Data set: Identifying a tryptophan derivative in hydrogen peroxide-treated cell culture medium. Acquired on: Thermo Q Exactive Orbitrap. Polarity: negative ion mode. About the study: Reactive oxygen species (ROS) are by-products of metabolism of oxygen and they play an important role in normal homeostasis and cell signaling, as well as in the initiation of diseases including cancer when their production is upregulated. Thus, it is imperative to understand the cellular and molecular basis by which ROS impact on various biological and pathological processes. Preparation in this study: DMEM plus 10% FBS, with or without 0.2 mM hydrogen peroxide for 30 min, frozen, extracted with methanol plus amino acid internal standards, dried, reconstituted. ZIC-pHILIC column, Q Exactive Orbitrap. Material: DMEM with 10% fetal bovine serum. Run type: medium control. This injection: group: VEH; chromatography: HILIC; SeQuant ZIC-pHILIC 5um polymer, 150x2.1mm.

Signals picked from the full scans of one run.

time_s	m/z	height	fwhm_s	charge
1476	480.8533	5.8e5	27	-
1476	610.8252	5.5e5	21	-
1476	579.8247	5.5e5	21	-
1476	228.8698	5.4e5	16	-
1476	228.9957	5.1e5	17	-
1476	652.8159	5.1e5	19	-
1476	641.8247	3.6e5	20	-
1476	674.7982	3.2e5	19	-
1476	643.7978	3.0e5	22	-
1476	294.9974	2.7e5	10	-
1476	335.3979	2.6e5	26	-
1476	188.9867	2.6e5	16	-
1476	168.9607	2.5e5	37	-
1476	401.0167	2.5e5	10	-
1476	474.3615	2.5e5	20	2
1476	633.2956	2.4e5	18	-
1476	760.7537	2.4e5	19	-
1476	74.2685	2.2e5	20	-
1476	826.7318	2.1e5	22	-
1476	580.3131	2.1e5	22	2
1476	650.8436	2.0e5	14	-
1478	228.9314	7.6e7	32	-
1478	294.9034	4.7e7	31	1
1478	206.9492	7.5e6	35	-
1478	80.0106	4.8e6	38	1
1478	140.9771	4.7e6	42	-
1478	473.8597	1.5e6	22	1
1478	367.8947	1.3e6	27	1
1478	205.9652	1.0e6	19	-
1478	409.8864	1.0e6	24	1
1478	546.8511	9.0e5	26	1
1478	124.0005	8.3e5	34	-
1478	189.9419	7.9e5	32	-
1478	165.9724	7.3e5	22	-
1478	621.8160	5.8e5	20	-
1478	271.9376	4.8e5	14	-
1478	134.9720	4.4e5	33	-
1478	161.9752	3.5e5	19	-
1478	246.9421	3.1e5	27	-
1478	315.4014	3.1e5	21	2
1478	337.3965	3.0e5	30	2
1478	683.8164	2.9e5	22	-
1478	666.2820	2.6e5	21	-
1478	716.7893	2.6e5	20	-
1478	156.9541	2.4e5	21	-
1478	482.8779	2.3e5	21	-
1478	661.8343	2.1e5	14	-
1478	696.7760	2.1e5	26	-
1478	256.9265	2.1e5	30	-
1480	100.9844	3.6e7	41	1
1480	347.8856	2.6e7	27	1
1480	122.9664	2.1e7	38	-
1480	144.9744	1.8e7	29	1
1480	272.9215	7.4e6	32	1
1480	336.8948	3.2e6	25	1
1480	718.7628	2.6e6	19	1
1480	453.8503	1.9e6	22	1
1480	401.3696	1.8e6	24	1
1480	420.8774	1.7e6	24	1
1480	368.3837	1.7e6	22	2
1480	685.7759	1.3e6	19	1
1480	145.9825	1.2e6	30	-
1480	738.7585	1.0e6	19	1
1480	451.8776	1.0e6	24	-
1480	771.7450	8.2e5	19	1
1480	164.9634	7.8e5	33	-
1480	183.9832	7.5e5	19	-
1480	557.8422	7.1e5	22	1
1480	791.7404	6.6e5	21	-
1480	493.8691	5.6e5	19	-
1480	630.8344	5.2e5	20	-
1480	535.8605	3.7e5	23	-
1480	294.8110	3.5e5	27	-
1480	686.2779	3.5e5	12	2
1480	663.8077	3.3e5	20	-
1480	400.7214	3.3e5	24	-
1480	613.2991	3.3e5	21	-
1480	754.0842	3.3e5	12	-
1480	707.7712	3.3e5	19	-
1480	588.8433	2.7e5	24	-
1480	139.9931	2.4e5	19	-
1480	758.7811	2.2e5	17	-
1480	732.0948	2.1e5	14	-
1482	400.8678	5.2e7	27	-
1482	334.8961	3.9e7	31	-
1482	367.8818	2.2e7	24	-
1482	440.8605	1.4e7	27	1
1482	506.8325	1.1e7	27	1
1482	612.7974	9.5e6	24	1
1482	484.8507	5.6e6	27	1
1482	378.8860	5.4e6	27	1
1482	312.9142	5.0e6	31	-
1482	546.8254	4.3e6	26	-
1482	824.7275	3.9e6	22	1
1482	356.9040	3.6e6	31	1
1482	314.8999	3.4e6	27	-
1482	440.8863	2.8e6	29	1
1482	431.8683	2.5e6	24	1
1482	96.9871	2.4e6	38	-
1482	462.8688	2.2e6	26	1
1482	348.3874	2.1e6	26	2
1482	559.8151	1.9e6	22	1
1482	665.7802	1.8e6	22	1
1482	579.8112	1.3e6	20	1
1482	632.7938	1.3e6	20	1
1482	568.8333	1.2e6	21	1
1482	930.6928	1.2e6	22	-
1482	526.8420	1.1e6	21	-
1482	590.8156	9.3e5	24	-
1482	295.4051	8.3e5	28	1
1482	336.9004	6.9e5	30	-
1482	537.8331	6.5e5	22	-
1482	524.8692	5.9e5	27	-
1482	390.3789	4.9e5	20	2
1482	652.7909	4.7e5	22	-
1482	694.8082	4.1e5	19	-
1482	802.7449	3.8e5	19	-
1482	683.4412	3.7e5	17	-
1482	844.7225	3.6e5	17	-
1482	560.3165	3.6e5	22	2
1482	897.7056	3.5e5	17	-
1482	190.9542	3.4e5	30	-
1482	354.8925	3.2e5	23	-
1482	379.3880	2.9e5	23	-
1482	719.2642	2.8e5	17	2
1482	877.7105	2.8e5	22	-
1482	749.7626	2.6e5	18	-
1482	705.7992	2.5e5	18	-
1482	387.8783	2.3e5	22	-
1482	769.7725	2.2e5	20	-
1482	409.8674	2.1e5	27	-
1482	886.7272	2.1e5	22	-
1485	162.9590	8.3e7	33	-
1485	188.9385	3.6e7	35	-
1485	166.9564	1.9e7	38	1
1485	268.9242	1.4e7	31	1
1485	229.9348	1.6e6	31	-
1485	100.0004	1.3e6	24	-
1485	250.9395	1.1e6	33	1
1485	230.9357	9.3e5	32	-
1485	228.9935	6.0e5	14	-
1485	184.9692	5.7e5	21	1
1485	601.8070	4.9e5	19	-
1485	101.0026	4.1e5	14	-
1485	908.7102	4.0e5	24	-
1485	334.9216	3.9e5	32	-
1485	599.8338	3.8e5	24	-
1485	401.0124	3.1e5	26	-
1485	294.9941	3.0e5	16	-
1485	335.0063	2.6e5	27	-
1485	122.9909	2.2e5	26	-
1487	184.9672	1.2e7	42	-
1487	736.7995	2.6e5	26	-
1490	162.9971	6.5e5	20	-
1490	162.9207	6.2e5	31	-
1490	294.8135	2.3e5	14	-
1492	100.9665	3.3e5	13	-
1492	291.8952	2.7e5	37	-
1492	228.9571	2.3e5	38	-
1492	188.8926	2.3e5	17	-
1493	106.0399	4.7e5	5	-
1496	101.0030	3.0e5	12	-
1498	222.9145	2.2e5	31	-
1500	96.9590	2.5e5	5	-
1501	180.9573	2.3e5	28	-
1505	156.9422	4.2e5	28	-
1519	146.9650	2.0e5	18	-
1520	172.9571	3.0e5	26	-
1527	204.9126	3.3e5	16	1
1535	138.9404	6.8e5	37	-
1537	106.0399	3.5e5	9	-
1541	200.9412	2.1e5	27	-
1543	220.8867	1.7e6	28	-
1544	116.9584	1.6e7	30	1
1544	276.8535	4.4e5	24	1
1544	177.9306	2.7e5	18	-
1545	160.9483	8.5e6	28	1
1545	236.8608	7.0e6	20	1
1545	139.9744	5.1e6	24	1
1545	198.9045	4.8e6	23	1
1545	95.9845	3.8e6	28	1
1545	72.9685	2.2e6	27	-
1545	154.9145	1.9e6	23	1
1545	336.8175	1.3e6	18	1
1545	260.9055	7.3e5	23	1
1545	374.7735	3.5e5	17	1
1545	216.9153	3.2e5	18	-
1545	398.8180	3.1e5	17	1
1545	222.8849	2.3e5	28	-
1547	292.8276	8.8e5	18	1
1547	298.8614	7.4e5	18	1
1547	436.7739	3.9e5	16	1
1547	320.8434	2.9e5	23	1
1547	156.9386	2.6e5	41	-
1548	182.9305	8.7e5	38	1
1548	172.9162	3.6e5	39	-
1590	74.9926	3.3e5	42	-
1625	74.9927	3.5e5	100	-
1639	75.0076	3.8e5	96	-
1700	74.9926	3.6e5	26	-
1736	74.9926	3.8e5	33	-
1744	75.0076	3.9e5	36	-
1779	75.0076	3.9e5	42	-
